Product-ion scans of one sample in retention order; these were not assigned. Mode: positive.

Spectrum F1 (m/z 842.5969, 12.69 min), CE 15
#m/z,abundance
842.5969,100
648.3419,58
765.4005,50
147.8385,49
839.3911,43
839.1560,42
129.1030,33
834.7750,32
808.4111,30
835.3901,30
721.6140,29
817.4493,28
199.1068,28
795.1265,28
816.6713,27
833.2534,27
832.7048,27
831.9124,27

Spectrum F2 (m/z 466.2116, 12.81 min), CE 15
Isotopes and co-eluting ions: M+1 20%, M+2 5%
#m/z,abundance
346.1706,100
466.2128,40
243.1001,31
231.0417,26
311.1328,26
197.0919,25
347.1734,23
130.0501,23
231.0477,21
177.0330,20
225.0853,18
131.0457,16
288.0666,12
235.0223,11
217.1284,11
229.1251,10
140.0175,10
304.1608,10

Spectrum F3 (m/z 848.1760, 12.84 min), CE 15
#m/z,abundance
110.0716,100
129.1042,75
120.0810,69
814.6271,65
845.7277,58
841.4870,54
846.3156,54
814.7944,44
837.0084,43
832.3346,41
199.1044,41
790.9229,41
703.9832,40
210.0903,39
227.1016,39
169.0952,39
815.7792,39
155.0843,38

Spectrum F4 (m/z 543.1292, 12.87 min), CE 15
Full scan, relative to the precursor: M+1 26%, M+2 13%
#m/z,abundance
543.1289,100
415.2197,41
136.0628,31
416.2177,30
318.1626,28
129.1038,21
517.7857,20
330.9330,19
415.2112,18
136.0575,18
293.1526,17
165.1443,16
316.0193,16
171.1062,15
276.0262,14
450.2384,14
232.1466,14
185.0894,13

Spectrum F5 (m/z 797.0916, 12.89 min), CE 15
#m/z,abundance
184.0743,100
305.2944,35
129.1026,29
687.0140,24
721.3703,22
794.3661,22
136.0753,21
640.0163,18
110.0687,18
714.0026,16
730.8671,16
772.7599,16
111.0937,16
124.9985,16
644.0212,16
758.9032,16
360.0708,15
639.2538,15

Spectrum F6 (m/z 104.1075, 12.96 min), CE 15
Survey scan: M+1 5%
#m/z,abundance
104.1062,100

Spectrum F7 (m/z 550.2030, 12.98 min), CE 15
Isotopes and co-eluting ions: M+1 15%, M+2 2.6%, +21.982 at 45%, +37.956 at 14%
#m/z,abundance
184.0732,100
104.1074,20
367.1369,14
124.9998,9
185.0766,5

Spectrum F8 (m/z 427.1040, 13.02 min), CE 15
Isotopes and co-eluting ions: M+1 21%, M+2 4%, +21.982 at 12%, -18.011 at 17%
#m/z,abundance
244.0397,100
184.9664,50
136.0625,43
158.9498,18
350.0203,16
166.9551,11
245.0382,7
202.9777,5
305.9950,5
368.0324,4

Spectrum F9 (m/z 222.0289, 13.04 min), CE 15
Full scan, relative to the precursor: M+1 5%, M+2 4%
#m/z,abundance
207.8960,100
137.1050,23
146.0977,22
136.0726,21
149.1066,19
208.1333,18
180.1025,17
152.0643,15
208.1145,15
207.0281,14
164.1344,13
124.1638,13
190.9947,12
123.0960,9
183.9552,9

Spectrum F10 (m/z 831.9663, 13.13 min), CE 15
#m/z,abundance
281.0491,100
355.0692,98
221.0849,44
267.0002,38
356.0700,36
147.0650,20
341.0185,19
207.0307,17
326.9644,14
120.0827,14
282.0549,14
823.1976,12
781.9385,12
822.9237,12
357.0757,12
148.0647,11
171.1115,10
222.0859,10

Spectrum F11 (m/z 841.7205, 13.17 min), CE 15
#m/z,abundance
129.1025,100
793.9133,83
839.3958,73
788.9211,71
688.0887,58
840.1685,51
787.8139,50
797.3903,50
829.8723,47
743.8566,46
819.9673,45
835.5508,45
742.6129,44
321.0782,42
169.0992,42
110.0718,41
720.7594,41
810.4392,40

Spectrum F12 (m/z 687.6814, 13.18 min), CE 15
#m/z,abundance
129.1005,100
314.6772,88
110.0715,83
184.0726,80
155.0841,76
597.9185,66
550.8212,58
136.0613,57
478.6747,56
225.0426,55
355.0677,50
159.0945,50
536.1982,49
343.0169,46
658.0842,45
669.0909,45
625.0488,44
543.8011,43

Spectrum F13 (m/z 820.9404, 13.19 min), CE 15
#m/z,abundance
715.0760,100
819.3914,89
115.0876,75
819.4117,75
729.5021,63
199.1115,61
120.0803,60
807.0441,57
724.3278,54
771.3951,54
761.8396,53
761.6954,51
791.8901,51
555.2908,50
761.3541,49
675.3298,46
110.0715,45
136.0783,45

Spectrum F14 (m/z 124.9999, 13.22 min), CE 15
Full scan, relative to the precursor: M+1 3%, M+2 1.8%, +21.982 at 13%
#m/z,abundance
109.5231,100

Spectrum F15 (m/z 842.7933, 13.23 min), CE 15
#m/z,abundance
813.7823,100
832.1412,93
797.6003,88
110.0713,87
112.9247,69
515.1982,67
820.8508,66
716.7852,65
752.9257,61
766.8842,60
417.7103,57
671.1047,55
705.7048,55
811.5979,55
813.4119,55
792.8315,54
756.1382,50
820.3277,50

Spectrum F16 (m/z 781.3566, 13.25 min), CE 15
#m/z,abundance
723.8159,100
691.7803,70
731.5789,68
775.4221,68
418.0432,68
129.1040,54
226.1189,54
772.8995,52
762.3993,48
110.0702,43
746.7736,40
197.1233,38
352.6628,38
695.7427,38
614.7921,37
195.1103,36
712.8743,36
743.6812,36

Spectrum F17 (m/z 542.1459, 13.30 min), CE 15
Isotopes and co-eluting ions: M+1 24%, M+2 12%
#m/z,abundance
542.1457,100
321.0588,21
422.1048,10
160.1216,9
151.9312,9
118.0231,8
105.9432,7
162.0310,7
222.0496,6
128.0847,6
106.0490,6
117.0020,6
482.4767,5
220.8190,5
109.0201,5
214.8073,5
112.1241,5
139.0730,5

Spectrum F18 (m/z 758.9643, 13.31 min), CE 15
#m/z,abundance
281.0495,100
341.0162,38
147.0663,34
207.0313,25
326.9624,17
283.0454,14
169.0982,14
355.0701,13
129.1034,12
221.0864,12
227.0655,12
324.9896,11
415.0370,11
747.6099,11
700.3349,10
282.0567,10
226.1171,10
342.0158,10

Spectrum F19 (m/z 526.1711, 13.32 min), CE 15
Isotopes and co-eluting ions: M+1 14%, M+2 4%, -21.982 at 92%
#m/z,abundance
305.0839,100
526.1714,56
143.0330,9
406.1249,6
138.0549,6
406.1350,6
467.1386,5
306.0814,5

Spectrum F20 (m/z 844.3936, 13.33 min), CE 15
#m/z,abundance
182.1687,100
120.0815,84
830.1579,70
183.1470,50
797.1052,50
129.1015,49
779.5624,47
838.1126,46
837.3638,44
829.8370,42
844.3893,41
762.5557,40
785.4030,38
777.4062,38
110.0723,37
837.8906,37
842.2851,37
110.0682,37

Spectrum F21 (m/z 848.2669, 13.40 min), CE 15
#m/z,abundance
129.1015,100
751.6522,61
828.1655,52
120.0827,43
823.6073,41
753.1784,40
110.0726,40
816.7246,40
841.4228,35
136.0774,33
172.1057,29
774.7952,28
756.0241,28
115.0870,27
748.4083,26
222.1228,26
102.0569,26
751.3865,25

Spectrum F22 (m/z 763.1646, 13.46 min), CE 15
#m/z,abundance
120.0805,100
699.4580,88
129.1029,86
752.3307,83
110.0712,74
755.6030,70
748.6357,64
645.1544,60
747.4204,56
703.0521,56
753.9295,54
129.0670,54
181.0983,54
324.1463,54
673.0431,53
243.1151,53
717.7798,52
761.5427,52

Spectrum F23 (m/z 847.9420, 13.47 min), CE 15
#m/z,abundance
129.1017,100
110.0708,100
136.0763,73
841.8664,70
702.7172,67
120.0827,64
828.5657,64
836.1810,63
839.9094,63
778.0453,61
816.1938,58
226.1214,52
838.3513,52
829.4388,51
796.2545,49
806.5167,48
830.4919,45
802.1249,44

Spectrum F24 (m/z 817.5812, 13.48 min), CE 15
#m/z,abundance
129.1025,100
110.0706,96
136.0762,87
807.5190,67
796.4484,63
127.0872,56
790.4904,53
811.2375,51
702.4958,49
736.4957,48
799.3865,46
557.9274,43
663.9841,42
794.1711,41
703.0927,40
792.3932,40
777.7523,40
810.7872,40

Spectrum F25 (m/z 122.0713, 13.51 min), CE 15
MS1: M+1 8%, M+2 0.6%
#m/z,abundance
104.0554,100
111.6206,33

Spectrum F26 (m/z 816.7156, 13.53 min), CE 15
#m/z,abundance
810.4301,100
110.0713,87
129.1012,61
698.3370,58
811.6439,55
813.1744,51
120.0803,48
803.1223,42
805.3947,38
789.7192,37
769.2537,36
605.3112,36
235.1129,35
797.7034,35
799.1689,35
240.1350,35
761.4907,35
773.8496,35

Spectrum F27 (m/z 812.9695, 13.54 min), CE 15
#m/z,abundance
129.1023,100
110.0717,63
786.6205,46
129.0990,43
425.8821,40
801.8304,37
763.8801,37
808.4271,35
730.7193,33
756.2374,32
784.8807,31
212.1007,30
186.1216,28
757.7227,28
811.0097,28
793.2673,28
777.7819,27
136.0608,27

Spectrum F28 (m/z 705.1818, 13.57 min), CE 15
#m/z,abundance
705.1823,100
106.0319,5
209.9130,4
684.1633,4
127.0284,4
110.0724,3
355.0266,3
178.8656,3
237.2119,3
348.3556,3
127.1342,2
496.6709,2
223.2233,2
102.0260,2
266.1470,2
186.9638,2
322.8822,2
190.8538,2

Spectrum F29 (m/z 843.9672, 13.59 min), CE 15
#m/z,abundance
129.1029,100
110.0708,92
804.7663,72
836.3686,71
130.0491,69
120.0796,47
809.3647,46
795.9787,44
450.3398,43
766.8265,42
817.1185,42
840.5770,41
822.4434,41
840.1311,40
754.1844,38
832.4014,38
765.5472,37
837.4337,37

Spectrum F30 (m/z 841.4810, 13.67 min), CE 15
#m/z,abundance
110.0725,100
825.2278,73
129.1016,52
824.9089,47
807.5627,42
831.2542,40
826.9797,35
130.0513,33
702.4383,31
823.0121,30
839.3829,30
731.1547,28
783.6277,28
838.9133,28
767.6182,26
818.4258,26
768.6117,26
762.9567,26

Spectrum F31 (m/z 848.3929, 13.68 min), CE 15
#m/z,abundance
110.0719,100
129.1020,93
832.1598,40
130.0489,38
848.3931,37
836.7305,36
833.5686,36
626.2996,31
815.1643,29
841.2403,29
819.1897,27
701.3345,26
744.7066,26
129.0666,25
838.9282,24
815.7942,24
751.7837,24
817.1073,23

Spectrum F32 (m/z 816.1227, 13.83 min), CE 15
#m/z,abundance
110.0718,100
129.1028,88
751.5659,62
814.4088,62
765.3895,61
235.1157,60
742.1836,59
705.0621,57
785.6404,56
669.3113,50
803.2645,44
781.7563,43
765.5125,42
773.2479,41
130.0513,41
741.9480,41
773.1036,40
811.8907,40

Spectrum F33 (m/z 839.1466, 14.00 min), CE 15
#m/z,abundance
110.0716,100
835.0784,97
835.0397,92
129.1020,79
120.0805,63
145.9606,60
333.2637,60
807.8817,59
102.1093,59
175.0838,56
162.8423,54
102.0910,47
433.4626,47
121.0723,45
201.0942,44
177.2246,43
102.0880,42
102.1289,42

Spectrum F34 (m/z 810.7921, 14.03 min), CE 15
#m/z,abundance
110.0714,100
652.3368,60
735.3316,59
129.1034,52
773.2489,42
651.9362,41
802.5985,34
742.0219,34
702.1142,33
774.2545,32
698.3636,31
127.0855,29
480.2240,27
129.0987,27
745.3505,27
560.9932,26
129.0652,26
728.7194,25

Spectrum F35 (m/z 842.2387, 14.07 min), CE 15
#m/z,abundance
129.1015,100
110.0707,84
120.0803,68
834.9932,64
831.0656,64
815.5635,60
839.1729,55
799.7735,53
803.4045,48
833.1378,48
169.0970,46
840.6816,46
776.1617,45
417.2116,41
792.2345,40
760.6164,36
834.9259,35
724.4593,35

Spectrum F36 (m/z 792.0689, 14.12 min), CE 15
#m/z,abundance
110.0724,100
792.0767,97
129.1034,84
757.1865,62
652.3643,59
226.1181,48
767.7277,40
120.0808,39
136.0757,39
761.9928,39
789.7225,37
584.0225,37
768.3541,35
750.3578,34
780.6549,33
763.7059,33
722.8698,32
784.9230,32

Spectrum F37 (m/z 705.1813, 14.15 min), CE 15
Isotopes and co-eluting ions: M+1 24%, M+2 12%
#m/z,abundance
705.1812,100
645.1585,1

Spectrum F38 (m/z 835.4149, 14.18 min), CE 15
#m/z,abundance
110.0720,100
129.1031,92
732.8241,60
819.6293,57
833.7516,45
818.8209,45
823.5065,43
830.3412,41
823.3784,40
815.2516,40
627.2990,40
813.0312,40
356.0730,39
799.3875,38
136.0738,38
281.0500,38
120.0813,36
790.9178,36

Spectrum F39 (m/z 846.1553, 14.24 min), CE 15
#m/z,abundance
110.0716,100
841.1935,89
843.9604,72
129.1033,66
842.4398,57
803.4277,54
795.5153,54
751.5967,51
809.3958,49
823.8860,47
676.6708,46
843.4724,46
120.0817,44
767.6234,43
801.2529,43
754.7409,43
775.6125,43
821.4212,41

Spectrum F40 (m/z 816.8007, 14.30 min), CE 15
#m/z,abundance
805.2062,100
120.0790,92
727.3884,91
805.4620,83
751.0823,74
804.9128,66
769.5343,66
806.1958,65
814.9933,61
774.6491,60
775.2772,60
757.1061,47
129.1006,46
129.1057,46
806.0728,46
159.0908,46
169.0997,45
789.3920,45

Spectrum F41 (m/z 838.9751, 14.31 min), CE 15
#m/z,abundance
129.1041,100
110.0717,60
120.0813,50
817.8182,47
136.0748,45
805.2808,44
724.2348,37
797.3738,36
770.3753,34
711.2178,33
818.3950,32
814.7523,32
528.2655,31
750.0062,31
816.5527,30
181.0618,29
775.9542,29
777.7884,28

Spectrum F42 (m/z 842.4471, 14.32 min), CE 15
#m/z,abundance
801.3425,100
110.0731,96
767.8831,93
698.8409,87
120.0800,80
809.7884,79
226.1188,76
836.5812,72
808.8386,69
129.1011,66
750.4719,61
198.0915,58
792.8911,58
838.7676,55
832.8570,54
825.4007,52
736.9365,52
386.1926,50

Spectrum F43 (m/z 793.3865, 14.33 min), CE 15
#m/z,abundance
110.0704,100
129.1013,97
774.8926,91
120.0837,91
377.0987,89
749.3712,76
136.0786,75
744.2024,70
757.7811,69
643.6066,68
770.8978,66
747.1626,64
788.1295,64
308.1633,54
111.0767,53
787.1161,52
554.0012,51
763.4122,49

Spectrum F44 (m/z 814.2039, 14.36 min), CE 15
#m/z,abundance
120.0814,100
110.0718,96
129.1012,67
778.7727,61
159.0939,56
731.4833,55
101.0595,54
803.2083,51
805.8618,47
768.4411,44
129.1054,44
778.7383,42
681.3748,41
322.3580,40
136.0764,37
792.5069,36
739.3918,35
652.0431,35

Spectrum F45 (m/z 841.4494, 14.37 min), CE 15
#m/z,abundance
129.1040,100
830.5851,77
136.0756,74
713.1078,73
110.0714,71
824.9259,63
392.7032,63
831.9771,63
145.8453,57
503.9156,55
805.5981,55
809.9756,52
129.0640,48
120.0809,48
825.0038,47
839.9227,45
838.4030,45
735.3804,45

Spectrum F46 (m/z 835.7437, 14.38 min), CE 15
#m/z,abundance
129.1018,100
110.0716,90
136.0765,61
777.5716,55
831.3889,53
775.1274,51
752.2634,49
740.3872,48
739.3854,46
786.5875,45
816.9479,44
807.9427,41
819.7990,41
221.0811,40
806.4116,39
736.1382,39
146.8177,37
102.0580,36

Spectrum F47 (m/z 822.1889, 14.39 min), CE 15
#m/z,abundance
129.1037,100
136.0755,82
814.0117,73
797.6371,69
112.9543,68
721.3782,60
818.4059,56
790.1555,53
635.1162,52
814.9520,52
800.6912,52
788.7901,51
187.1427,49
718.3640,49
436.2578,48
199.1058,47
127.0873,47
159.0772,47

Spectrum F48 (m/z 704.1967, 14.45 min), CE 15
#m/z,abundance
704.1965,100
483.1084,36
484.1092,6
129.1024,5
584.1474,4
240.1343,3
110.0721,2
584.1628,2
485.1135,2
585.1669,2
120.0795,2
684.9398,2
647.3365,2

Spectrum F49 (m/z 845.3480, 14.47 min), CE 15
#m/z,abundance
139.0897,100
110.0717,99
803.3207,88
788.8949,84
803.1722,83
803.4323,83
612.2969,83
808.7859,81
722.5546,80
824.7460,77
833.8294,77
842.8693,72
810.4132,71
129.0997,70
832.8665,69
169.1323,68
169.1005,67
770.5411,66

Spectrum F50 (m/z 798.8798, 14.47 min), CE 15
#m/z,abundance
110.0721,100
129.1021,79
763.8815,60
631.1110,58
136.0765,55
120.0804,54
231.0409,50
693.3680,47
712.5010,43
179.0490,39
779.1766,37
527.8969,37
506.2294,36
758.0512,35
738.3848,35
558.2365,35
735.6116,34
661.0245,33

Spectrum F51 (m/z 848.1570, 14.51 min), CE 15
#m/z,abundance
129.1021,100
842.8950,63
819.1107,54
783.9045,53
765.0596,52
828.9260,51
843.4163,46
832.9667,43
724.1860,42
846.1451,42
110.0715,40
808.6640,38
826.9191,38
136.0785,38
846.2206,37
120.0806,36
759.1236,35
805.2100,35

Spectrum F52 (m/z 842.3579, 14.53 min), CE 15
#m/z,abundance
136.0770,100
129.1018,86
110.0721,86
824.4390,67
120.0822,66
126.0550,61
817.6063,58
840.5786,56
716.8522,56
747.6290,53
809.3157,48
810.5775,48
794.5671,48
830.5604,47
761.6511,45
141.1029,44
773.7889,44
127.0872,42

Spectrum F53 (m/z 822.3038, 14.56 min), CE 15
#m/z,abundance
764.5558,100
818.1865,79
136.0760,74
129.1004,59
249.1246,54
799.9606,53
820.7989,52
110.0706,48
217.2023,47
792.3385,44
122.8665,44
799.6658,44
820.0516,44
182.0214,41
809.9438,41
745.3774,40
251.1875,40
120.0633,39

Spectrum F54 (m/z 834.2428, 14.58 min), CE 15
#m/z,abundance
129.1023,100
355.0673,91
752.8966,79
120.0816,74
281.0516,74
356.0695,68
110.0715,63
266.9991,60
786.1600,58
787.0323,57
818.9843,57
357.0675,56
136.0784,48
722.2007,45
771.8535,45
749.9373,45
781.6362,44
668.6390,43

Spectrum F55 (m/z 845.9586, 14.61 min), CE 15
#m/z,abundance
760.6470,100
110.0717,90
800.9403,88
136.0743,87
810.8273,81
525.5987,77
803.2732,76
809.9252,75
816.3702,73
120.0820,73
754.6216,71
807.1294,69
807.4260,67
764.5579,67
815.7886,67
719.7751,66
742.6505,65
791.8405,63

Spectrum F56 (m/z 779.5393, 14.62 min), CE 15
#m/z,abundance
129.1017,100
712.7170,97
680.9933,73
695.1702,69
748.4060,67
721.0742,63
757.7470,61
110.0701,60
530.9988,59
722.9612,59
719.3359,58
199.1102,55
659.6667,55
680.3662,53
136.0740,53
628.6472,52
766.0426,52
732.7727,51

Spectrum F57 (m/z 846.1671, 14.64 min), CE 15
#m/z,abundance
379.7863,100
823.3399,85
110.0718,82
141.8181,79
129.1023,69
136.0751,68
747.2097,53
837.7916,52
115.0364,51
804.8033,51
254.1216,49
135.9160,47
143.8393,47
180.1013,47
107.1439,46
106.8518,46
166.8964,46
819.5068,46

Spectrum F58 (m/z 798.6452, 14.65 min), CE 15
#m/z,abundance
747.4175,100
129.1031,95
136.0755,83
165.8640,54
774.7274,54
110.0696,51
718.5818,49
692.5626,49
778.9711,42
700.6364,40
769.0548,40
625.9794,39
639.3062,38
130.0492,36
159.0943,35
280.1255,35
765.3565,35
491.2359,35

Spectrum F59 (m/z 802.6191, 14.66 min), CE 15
#m/z,abundance
797.1522,100
765.3536,89
129.1021,81
596.0950,60
555.2878,55
130.0500,53
795.4361,51
740.8817,50
782.1385,50
765.8759,49
794.7630,49
671.1239,46
797.1622,44
788.3938,43
761.6598,43
799.6880,43
742.9155,41
266.1878,40

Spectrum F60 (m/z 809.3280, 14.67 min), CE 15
#m/z,abundance
110.0713,100
129.1023,73
767.8253,70
120.0810,62
603.0974,61
737.0121,53
799.8518,52
669.3262,51
785.9556,50
767.7797,49
563.0088,45
792.9905,44
546.5048,38
764.4536,38
136.0779,37
709.1039,37
775.5594,37
173.1271,37

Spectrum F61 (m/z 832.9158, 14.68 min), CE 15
#m/z,abundance
355.0686,100
221.0844,67
281.0510,49
356.0690,37
266.9986,32
282.0466,30
357.0707,29
341.0195,24
821.4293,22
819.8066,21
281.0457,21
787.5696,20
356.0774,20
692.7235,18
825.6750,18
630.9858,17
750.0038,17
806.0441,16

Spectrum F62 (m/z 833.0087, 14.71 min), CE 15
#m/z,abundance
355.0681,100
129.1019,73
281.0475,63
802.6580,50
281.0546,50
266.9987,49
826.2912,46
282.0520,40
355.0766,37
357.0678,36
221.0827,36
356.0668,35
602.3038,33
341.0173,32
120.0802,31
147.0679,26
814.4247,25
831.0910,24

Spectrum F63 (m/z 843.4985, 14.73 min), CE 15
#m/z,abundance
136.0760,100
129.1014,86
822.9334,63
120.0800,62
812.3804,59
824.1777,56
810.2441,52
187.1449,51
841.1900,47
763.1172,45
834.9553,44
836.8136,44
787.7368,43
751.6396,42
823.8849,42
801.6243,40
201.1259,39
781.4096,39

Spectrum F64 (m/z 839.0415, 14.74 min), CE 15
#m/z,abundance
129.1026,100
136.0764,83
136.1031,60
822.5061,56
835.4034,56
703.5041,49
810.3979,49
120.0814,49
836.8947,47
825.7113,46
130.0508,44
528.4995,43
682.0257,42
827.0313,41
755.2255,40
836.4125,39
787.2404,38
759.7239,37

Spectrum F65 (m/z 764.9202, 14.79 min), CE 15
#m/z,abundance
764.9314,100
110.0719,30
129.1022,30
718.3977,26
761.9041,22
119.9455,22
762.4128,21
761.0814,20
311.1703,20
612.3777,19
706.4540,18
138.9725,18
209.0962,18
135.9159,17
756.7394,17
617.8752,16
249.2607,16
230.7733,16

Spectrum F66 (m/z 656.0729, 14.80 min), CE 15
#m/z,abundance
639.6372,100
129.1021,84
637.0624,71
612.3814,52
389.1644,36
426.2802,36
484.1145,33
653.2191,33
639.9141,31
616.3124,30
240.1363,30
475.7773,29
391.7393,28
588.9638,27
293.1626,27
398.2446,25
635.8387,25
618.3475,25

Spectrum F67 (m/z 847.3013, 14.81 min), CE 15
#m/z,abundance
596.3298,100
129.1035,92
562.7401,82
843.4196,80
804.0210,68
831.7532,67
835.0500,66
837.2673,65
791.2348,63
777.6264,63
136.0752,61
839.3376,56
509.1472,54
775.7228,54
791.2509,52
838.1388,52
844.3278,52
830.9719,49

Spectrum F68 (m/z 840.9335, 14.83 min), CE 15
#m/z,abundance
129.1018,100
834.2342,69
837.4240,68
829.7398,67
814.5342,63
836.9426,48
207.1112,48
120.0814,46
835.7758,44
680.8849,43
757.8654,43
822.4008,43
798.0213,42
136.0762,41
698.3556,41
832.1442,41
836.7673,41
767.6255,39

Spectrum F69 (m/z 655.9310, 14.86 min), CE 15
#m/z,abundance
129.1022,100
645.5817,53
641.0927,46
623.0303,42
600.6404,39
138.0543,38
609.5528,37
638.3190,37
547.9584,35
573.4390,33
114.0574,32
612.3796,32
429.2460,31
379.8159,30
308.9475,30
112.0877,28
618.3467,27
240.0928,27

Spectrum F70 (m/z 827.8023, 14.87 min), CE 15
#m/z,abundance
162.0776,100
127.0393,98
145.0502,88
324.1260,79
144.0667,74
129.1019,62
809.1083,56
720.5870,55
796.7049,48
110.0713,48
824.1440,43
783.6665,42
163.0620,41
818.6595,39
772.4033,39
820.0112,38
786.7076,38
810.2760,38

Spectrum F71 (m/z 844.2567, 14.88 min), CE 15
#m/z,abundance
817.3344,100
833.4205,99
770.5562,95
833.3932,94
841.2981,86
841.6637,83
834.1666,81
832.2155,80
833.9601,79
781.3782,78
816.7547,77
437.9733,76
216.0953,76
217.1324,75
821.1130,73
660.0702,71
677.5964,71
722.2327,71

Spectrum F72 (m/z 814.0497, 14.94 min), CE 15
#m/z,abundance
129.1026,100
742.7487,61
184.0734,55
120.0830,52
110.0700,51
767.7276,46
780.7332,44
785.2831,43
767.2368,43
736.7513,42
104.0533,41
806.0884,40
764.0083,40
804.3627,39
103.0535,39
136.0771,35
744.5026,34
747.2430,34

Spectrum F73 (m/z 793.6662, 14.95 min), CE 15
#m/z,abundance
129.1012,100
136.0763,92
780.6561,81
557.9680,69
761.1967,69
758.0264,61
120.0820,59
473.7384,56
700.6713,55
765.6324,51
775.7910,50
639.3280,47
171.0755,47
576.2547,46
784.6429,46
745.3667,45
686.7201,43
677.4276,42

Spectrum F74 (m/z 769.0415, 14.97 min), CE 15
#m/z,abundance
110.0721,100
129.1019,97
604.3568,88
120.0812,88
747.1884,78
657.1377,73
729.1066,73
742.4194,71
456.2448,67
704.3669,67
741.6177,64
578.8317,60
762.9780,60
743.5208,60
681.3923,59
735.9643,58
713.3654,57
522.9895,56

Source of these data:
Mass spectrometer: Waters SYNAPT G2-S
